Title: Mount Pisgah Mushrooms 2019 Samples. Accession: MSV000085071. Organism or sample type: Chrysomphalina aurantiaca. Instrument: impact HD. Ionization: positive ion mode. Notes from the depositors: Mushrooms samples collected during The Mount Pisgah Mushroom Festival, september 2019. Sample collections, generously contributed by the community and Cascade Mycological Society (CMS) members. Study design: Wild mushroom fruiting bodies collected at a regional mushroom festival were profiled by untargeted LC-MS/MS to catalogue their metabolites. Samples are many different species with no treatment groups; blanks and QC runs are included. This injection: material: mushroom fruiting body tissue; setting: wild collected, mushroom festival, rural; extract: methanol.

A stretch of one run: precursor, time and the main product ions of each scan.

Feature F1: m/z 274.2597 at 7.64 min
**FAINT (<10%)** 88.0467 230.1170 191.0623 254.2284 106.0564
**MODERATE (10-40%)** 256.2497
**INTENSE (>40%)** 274.2593

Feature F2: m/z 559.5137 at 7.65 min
**FAINT (<10%)** 501.4616 499.2621 176.0443 181.0616 197.1311 502.4552 255.1023 133.9935 365.1902 251.1116
**MODERATE (10-40%)** 557.4838
**INTENSE (>40%)** 559.5134

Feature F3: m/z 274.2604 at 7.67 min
**FAINT (<10%)** 88.0434 230.1253 233.1147 106.0573 254.2284 257.2515 117.0440 105.0409 91.0235 218.0967
**MODERATE (10-40%)** 256.2483 191.0622
**INTENSE (>40%)** 274.2615

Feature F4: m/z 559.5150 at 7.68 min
**FAINT (<10%)** 209.0578 501.4573 176.0441 179.0511 557.3878 235.1119 195.0817 281.1231 557.5616 87.0119 251.1149 267.1007 184.9583 346.8682
**MODERATE (10-40%)** 557.4887
**INTENSE (>40%)** 559.5157

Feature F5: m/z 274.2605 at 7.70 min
**FAINT (<10%)** 117.0438 191.0706 218.0936 272.2737 205.0796 102.0628 203.0658 80.9136
**MODERATE (10-40%)** 256.2475 88.0445
**INTENSE (>40%)** 274.2604

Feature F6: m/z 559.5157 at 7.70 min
**FAINT (<10%)** 123.0170 176.0447 181.0594 119.0573 239.1103 223.0747 197.0557 499.2823 253.1217 267.1086 268.1173 225.0947 139.0521 557.3444 367.1314 133.9930 269.1228 247.2251 248.0720 557.2934
**MODERATE (10-40%)** 557.4914
**INTENSE (>40%)** 559.5151

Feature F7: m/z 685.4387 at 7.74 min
**FAINT (<10%)** 123.0146 323.1438 138.0392 683.5659 176.0482 682.6263 184.8654 311.1378 193.0637 211.0747 439.1998 140.0448 437.1923 375.2141 269.1168 331.1371 369.1889 523.3248 295.1358 319.1421
**MODERATE (10-40%)** 622.0329
**INTENSE (>40%)** 685.4374

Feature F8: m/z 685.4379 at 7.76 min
**FAINT (<10%)** 123.0173 683.5704 575.4994 683.3845 683.4296 310.3038 311.1352 267.1069 309.3101 683.5284 589.4796 622.0393 255.1086 329.1474 309.1676 195.8156 137.1134 335.1780 319.2176 282.2627 212.0806
**INTENSE (>40%)** 685.4380

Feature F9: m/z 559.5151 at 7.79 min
**FAINT (<10%)** 557.4908 557.2928 237.0909 137.0308 123.0504 121.0742 502.4708 211.0730 223.0741 329.2156 557.4089
**INTENSE (>40%)** 559.5128

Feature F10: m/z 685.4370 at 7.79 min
**FAINT (<10%)** 622.0292 683.5626 369.1801 176.0446 181.0656 565.5596 683.6373 575.4998 217.0283 343.1684 270.1235 209.0623 571.5077 321.1180
**INTENSE (>40%)** 685.4386

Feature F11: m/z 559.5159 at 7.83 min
**FAINT (<10%)** 237.0880 176.0457 162.0291 501.4637 123.0524 174.0354 557.3134 365.1122 557.3606
**MODERATE (10-40%)** 557.4852
**INTENSE (>40%)** 559.5174

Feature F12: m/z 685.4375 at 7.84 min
**FAINT (<10%)** 575.4995 622.0400 137.0294 683.6345 123.0140 365.1794 369.1709 178.0755 162.0294 209.0598 565.5485 299.2895 647.3679 682.2634 281.1122
**MODERATE (10-40%)** 683.4006
**INTENSE (>40%)** 685.4373

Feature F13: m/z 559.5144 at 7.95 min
**FAINT (<10%)** 123.0153 557.4866 133.9927 184.9554 500.2898 499.2773 179.0845
**INTENSE (>40%)** 559.5153

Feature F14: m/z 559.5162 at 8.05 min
**FAINT (<10%)** 557.4869 181.0579 176.0447 162.0287 123.0150 237.0903 235.1131 223.0781 137.0305 557.4337 209.0595 557.2943 557.3544 204.0449 88.0806 499.2677 158.9472
**INTENSE (>40%)** 559.5170

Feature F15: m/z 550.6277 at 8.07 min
**FAINT (<10%)** 176.0438 298.3346 197.0581 223.0834 291.1461 547.3470 195.0825 506.3456 123.0142 123.0515 209.0598 444.3279 181.0579 319.0968
**INTENSE (>40%)** 550.6267

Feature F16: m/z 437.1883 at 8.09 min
**FAINT (<10%)** 435.2223 123.0151 184.9568 265.0876 267.1031 435.1831 164.9912 435.2702 181.0649 208.9028
**MODERATE (10-40%)** 237.0917
**INTENSE (>40%)** 437.1881

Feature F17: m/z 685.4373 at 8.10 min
**FAINT (<10%)** 683.6378 575.4996 683.3106 622.0382 193.0623 211.0834 184.8673 682.2852 309.1184 88.0821 140.0420 293.1254 295.1409 437.1848 150.0421 167.0453 175.0880
**INTENSE (>40%)** 685.4383

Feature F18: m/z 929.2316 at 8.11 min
**FAINT (<10%)** 355.0655 739.4299 925.7817 926.7849 371.0926 356.0626 875.7225 269.1255 361.0146 927.7183 139.0446 357.0559 297.0712
**INTENSE (>40%)** 929.2301

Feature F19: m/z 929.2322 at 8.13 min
**FAINT (<10%)** 356.0582 179.0477 875.7231 431.0699 205.0303 357.0535 406.2173 925.7543 867.7751 149.0168 226.0345 285.9949 341.0158
**INTENSE (>40%)** 929.2304

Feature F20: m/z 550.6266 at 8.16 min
**FAINT (<10%)** 176.0408 298.3329 251.1084 209.0582 547.4477 547.3385 123.0148 295.1403 547.4079 175.0114 548.3239
**INTENSE (>40%)** 550.6263

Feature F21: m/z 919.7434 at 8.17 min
**FAINT (<10%)** 637.4821 916.7152 917.7272 639.4968 764.4231 624.5082 641.5061 916.7885 601.5139 635.4575 637.1689 638.4848 274.8752 149.1128
**MODERATE (10-40%)** 319.2135
**INTENSE (>40%)** 919.7426

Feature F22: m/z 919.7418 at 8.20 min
**FAINT (<10%)** 637.4855 640.4995 638.4677 317.1944 916.6653 365.1879 638.5162 195.0826 399.1836
**MODERATE (10-40%)** 917.7265 639.4966 319.2141 916.7178
**INTENSE (>40%)** 919.7464

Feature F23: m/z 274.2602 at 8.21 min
**FAINT (<10%)** 88.0437 254.2330 70.0301 106.0557 102.0610 191.0644 178.0576 80.9179 230.2292 233.1205 91.0234 148.0631
**MODERATE (10-40%)** 256.2487
**INTENSE (>40%)** 274.2603

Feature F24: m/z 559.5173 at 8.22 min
**FAINT (<10%)** 176.0412 181.0623 499.2709 251.1071 105.0423 557.3521 184.9595 557.4857 197.0613 311.1321 333.1550 137.0322 164.0601 162.0291 249.0906 289.1300 111.0174 135.0905
**INTENSE (>40%)** 559.5145

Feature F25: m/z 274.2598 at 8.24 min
**FAINT (<10%)** 80.9146 254.2296 218.0921 191.0648 88.0450 70.0354 105.0435 205.0788 106.0569 230.1232
**MODERATE (10-40%)** 256.2488
**INTENSE (>40%)** 274.2598

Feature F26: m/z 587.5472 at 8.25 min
**FAINT (<10%)** 176.0446 162.0259 585.5133 123.0158 184.9583 209.0590 585.2844 197.0596 584.2709 223.0724 192.9870 239.0719 531.3619
**MODERATE (10-40%)** 585.4481
**INTENSE (>40%)** 587.5463

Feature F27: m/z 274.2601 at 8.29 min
**FAINT (<10%)** 106.0537 191.0643 117.0423 70.0324 272.1400 107.0623 191.0413 212.2142 257.2517 230.2270 230.1252
**MODERATE (10-40%)** 88.0436 256.2465
**INTENSE (>40%)** 274.2602

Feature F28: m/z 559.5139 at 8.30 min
**FAINT (<10%)** 176.0439 184.9600 499.2683 162.0286 557.4963 134.9719 175.0164 311.1710 253.0901 367.1595 140.0416 255.1054 198.9743 192.9887 557.3027
**INTENSE (>40%)** 559.5146

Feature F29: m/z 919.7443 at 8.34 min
**FAINT (<10%)** 623.5061 176.0426 916.7148 637.4813 915.7159 639.5061 638.4744 601.5266 137.0297 320.2133 242.9273
**MODERATE (10-40%)** 319.2129 917.7286
**INTENSE (>40%)** 919.7411

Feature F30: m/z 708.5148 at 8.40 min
**FAINT (<10%)** 609.3964 437.1867 665.4672 577.4424 706.5118
**MODERATE (10-40%)** 608.3960 664.4595 552.3341 496.2658 439.2018 553.3336
**INTENSE (>40%)** 607.3929 551.3261 663.4540 495.2631

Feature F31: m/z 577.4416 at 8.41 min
**FAINT (<10%)** 162.0274 156.1251 95.0574 137.0304 175.0123 575.4976 176.0447 101.0445 575.2831 327.1173 233.0256 295.1384 337.1460 505.3404 191.0120
**MODERATE (10-40%)** 405.2878 383.3087 155.1192 384.3109 575.4069 133.9933
**INTENSE (>40%)** 577.4438

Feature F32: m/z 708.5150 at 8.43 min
**FAINT (<10%)** 553.3360 665.4649 609.3921 497.2679
**MODERATE (10-40%)** 664.4604 552.3315 496.2627 439.2019
**INTENSE (>40%)** 551.3270 607.3904 495.2635 663.4546 608.3949

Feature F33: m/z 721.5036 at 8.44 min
**FAINT (<10%)** 686.4432 718.4477 623.5020 599.5033 621.4832 552.3314
**MODERATE (10-40%)** 607.3900 551.3267 495.2635 663.4521
**INTENSE (>40%)** 685.4380

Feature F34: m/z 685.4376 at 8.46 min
**FAINT (<10%)** 685.6373 685.5759
**INTENSE (>40%)** 685.4373

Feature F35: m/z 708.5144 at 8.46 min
**FAINT (<10%)** 553.3343 497.2704 440.1993
**MODERATE (10-40%)** 608.3931 552.3313 496.2668 439.1979 665.4606 609.3978
**INTENSE (>40%)** 607.3910 551.3263 495.2630 663.4543 664.4581

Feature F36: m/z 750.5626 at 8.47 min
**FAINT (<10%)** 553.3290 609.3986 750.5588 176.0449 235.1100 165.0291 86.0623 685.4351 747.6065
**MODERATE (10-40%)** 608.3922 664.4573 552.3290 496.2709 665.4579
**INTENSE (>40%)** 607.3903 663.4556 495.2610 551.3312 88.0814

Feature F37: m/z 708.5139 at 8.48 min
**FAINT (<10%)** 665.4613 553.3317 497.2698
**MODERATE (10-40%)** 552.3293 664.4572 496.2661 439.1969 609.4005
**INTENSE (>40%)** 551.3267 495.2624 607.3898 663.4540 608.3945

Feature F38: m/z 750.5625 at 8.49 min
**FAINT (<10%)** 440.2026 750.5567 553.3412 665.4651 685.4537 687.4507 71.0505 176.0462
**MODERATE (10-40%)** 608.3969 86.0650 496.2635 609.3961 439.2007
**INTENSE (>40%)** 607.3917 663.4519 551.3265 495.2612 88.0812 664.4587 552.3349

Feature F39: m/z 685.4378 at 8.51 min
**INTENSE (>40%)** 685.4374

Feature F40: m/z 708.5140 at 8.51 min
**FAINT (<10%)** 665.4602 609.3970 553.3325 497.2677
**MODERATE (10-40%)** 664.4571 496.2661 439.1989
**INTENSE (>40%)** 551.3264 607.3898 495.2617 663.4543 608.3951 552.3306

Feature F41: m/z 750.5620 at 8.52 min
**FAINT (<10%)** 665.4639 685.4437 553.3354 89.0826
**MODERATE (10-40%)** 608.3928 552.3276 496.2658 609.4006 86.0644 439.1984 750.5575
**INTENSE (>40%)** 607.3921 551.3265 663.4553 88.0804 495.2628 664.4557

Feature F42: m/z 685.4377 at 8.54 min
**INTENSE (>40%)** 685.4373

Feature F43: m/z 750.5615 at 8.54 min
**FAINT (<10%)** 685.4293 610.4094 176.0428 440.1996 89.0854 437.1858
**MODERATE (10-40%)** 552.3309 86.0643 665.4614 439.2006 553.3325 750.5586 496.2648 609.3954 747.4813
**INTENSE (>40%)** 551.3266 663.4555 607.3878 495.2604 88.0809 664.4598 608.3923

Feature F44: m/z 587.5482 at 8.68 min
**FAINT (<10%)** 133.9942 300.2973 585.5310 184.9599 162.0273 226.9333 283.2710 282.2690 132.9629 585.3849 585.4642 176.0463 181.0667 175.0144 584.3045 123.0131 519.2577
**INTENSE (>40%)** 587.5475

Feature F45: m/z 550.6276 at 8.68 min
**FAINT (<10%)** 176.0451 298.3290 209.0605 162.0266 548.3501 184.9587 339.1873 133.9932 175.0115 547.3945 241.0914 123.0153 219.0163 211.0774 548.6198 195.0787 234.0583 287.1478 181.0617
**INTENSE (>40%)** 550.6274

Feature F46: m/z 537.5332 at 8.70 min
**MODERATE (10-40%)** 299.2929 283.2697 281.2807
**INTENSE (>40%)** 282.2661

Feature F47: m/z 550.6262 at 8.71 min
**FAINT (<10%)** 176.0461 209.0603 298.3326 133.9953 162.0316 184.9565 234.0511 391.1980 279.1067 269.1231 149.1087 251.1125 155.0457 223.0814 341.1575 169.0273 325.1647 291.1093 489.3979
**INTENSE (>40%)** 550.6269

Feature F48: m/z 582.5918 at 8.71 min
**FAINT (<10%)** 538.5330
**MODERATE (10-40%)** 281.2811 283.2706 537.5325 300.2963
**INTENSE (>40%)** 282.2655 299.2922

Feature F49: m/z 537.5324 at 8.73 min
**FAINT (<10%)** 300.2974
**MODERATE (10-40%)** 299.2925 283.2710 281.2819
**INTENSE (>40%)** 282.2655

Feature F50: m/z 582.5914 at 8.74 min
**FAINT (<10%)** 300.2946 538.5333 176.0461
**MODERATE (10-40%)** 299.2932 281.2807 283.2698 537.5326
**INTENSE (>40%)** 282.2652

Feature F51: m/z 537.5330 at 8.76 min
**FAINT (<10%)** 300.2992 176.0442
**MODERATE (10-40%)** 299.2941 283.2696 281.2809
**INTENSE (>40%)** 282.2660

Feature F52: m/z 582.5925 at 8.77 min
**FAINT (<10%)** 538.5344 176.0427 181.0627
**MODERATE (10-40%)** 281.2821 283.2683 537.5366 300.2947
**INTENSE (>40%)** 282.2662 299.2926

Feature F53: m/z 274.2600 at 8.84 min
**FAINT (<10%)** 256.2479 106.0558 70.0299 254.2302 272.2439 205.0860 105.0420 102.0619 212.2205 257.2502 149.0033 150.0735
**MODERATE (10-40%)** 88.0449
**INTENSE (>40%)** 274.2600

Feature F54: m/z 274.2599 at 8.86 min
**FAINT (<10%)** 230.2296 117.0462 191.0648 102.0607 257.2556 80.9134 179.0594 91.0237 129.0456 230.1163
**MODERATE (10-40%)** 256.2469 106.0562 88.0455
**INTENSE (>40%)** 274.2588

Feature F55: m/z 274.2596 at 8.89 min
**FAINT (<10%)** 88.0436 102.0605 191.0629 257.2520 205.0851 178.0582 117.0395 218.0914 230.2279 71.0509 254.2312 184.9587
**MODERATE (10-40%)** 256.2460 106.0564
**INTENSE (>40%)** 274.2601

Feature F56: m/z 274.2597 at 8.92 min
**FAINT (<10%)** 106.0579 230.2287 254.2322 191.0668 230.1218 218.0882 91.0236 105.0422 102.0624 184.9591 71.0352 205.0286 109.0485
**MODERATE (10-40%)** 256.2491 88.0453
**INTENSE (>40%)** 274.2593

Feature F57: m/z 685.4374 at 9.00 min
**FAINT (<10%)** 176.0438 683.6296 189.0271 184.9598 158.9429 683.4114 162.0268 237.0891 221.0914 575.4949 683.4835 682.2819 249.0378 682.3972 352.8896 282.2670
**INTENSE (>40%)** 685.4363

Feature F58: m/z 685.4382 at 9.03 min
**FAINT (<10%)** 683.6310 682.3217 251.1062 255.1041 216.9042 682.2792 437.1943 683.3707 181.0664 133.9945 134.9752 176.0423 575.5056 683.3114 137.0126 179.0490 219.1188
**INTENSE (>40%)** 685.4373

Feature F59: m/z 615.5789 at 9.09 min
**FAINT (<10%)** 613.3445 176.0446 191.0466 327.1302 133.9931 181.0632 162.0265 134.9775 341.1894 613.5497 321.1503 483.2494 219.0827 170.0121 279.1469 559.5264 369.1464 175.0087
**INTENSE (>40%)** 615.5793

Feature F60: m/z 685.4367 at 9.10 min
**FAINT (<10%)** 176.0435 683.4292 683.6227 133.9928 575.5041 683.3777 235.1130 162.0257 209.0657 683.5555 181.0610 191.0087 483.3865 343.2085 437.1838 682.2916
**INTENSE (>40%)** 685.4379
